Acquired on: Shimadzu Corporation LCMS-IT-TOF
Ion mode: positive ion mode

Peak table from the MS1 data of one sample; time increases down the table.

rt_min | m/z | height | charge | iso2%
21.69 | 145.980 | 2.7e4 | - | -
21.70 | 95.054 | 1.2e5 | - | -
21.70 | 112.015 | 1.0e5 | - | -
21.70 | 105.272 | 3.4e4 | - | -
21.72 | 107.966 | 7.7e4 | - | -
21.72 | 105.161 | 2.4e4 | - | -
21.74 | 184.990 | 3.2e4 | - | -
21.74 | 170.090 | 2.0e4 | - | -
21.80 | 157.079 | 3.6e4 | - | -
21.82 | 136.043 | 2.0e5 | - | -
21.82 | 74.057 | 1.2e5 | - | -
21.82 | 195.121 | 2.4e4 | - | -
21.90 | 132.002 | 2.1e5 | - | -
21.92 | 132.527 | 6.3e4 | - | -
21.95 | 112.012 | 5.0e4 | - | -
21.95 | 145.986 | 3.8e4 | - | -
21.97 | 84.058 | 4.8e4 | - | -
21.99 | 145.254 | 1.7e4 | - | -
22.00 | 190.957 | 2.0e5 | - | -
22.00 | 107.961 | 6.2e4 | - | -
22.02 | 95.055 | 1.2e5 | - | -
22.02 | 181.012 | 5.6e4 | - | -
22.07 | 185.115 | 1.4e5 | - | -
22.07 | 152.047 | 9.5e4 | - | -
22.07 | 187.097 | 2.0e4 | - | -
22.09 | 106.042 | 1.6e5 | - | -
22.09 | 95.058 | 6.0e4 | - | -
22.09 | 173.079 | 5.4e4 | - | -
22.12 | 146.070 | 3.0e4 | - | -
22.14 | 148.992 | 4.8e4 | - | -
22.14 | 157.079 | 4.0e4 | - | -
22.15 | 112.016 | 1.1e5 | - | -
22.22 | 124.084 | 2.7e4 | - | -
22.29 | 171.102 | 3.3e4 | - | -
22.30 | 132.531 | 1.5e5 | - | -
22.32 | 95.055 | 1.5e5 | - | -
22.34 | 170.090 | 3.7e4 | - | -
22.35 | 136.041 | 1.6e5 | - | -
22.35 | 107.961 | 4.2e4 | - | -
22.35 | 146.069 | 2.8e4 | - | -
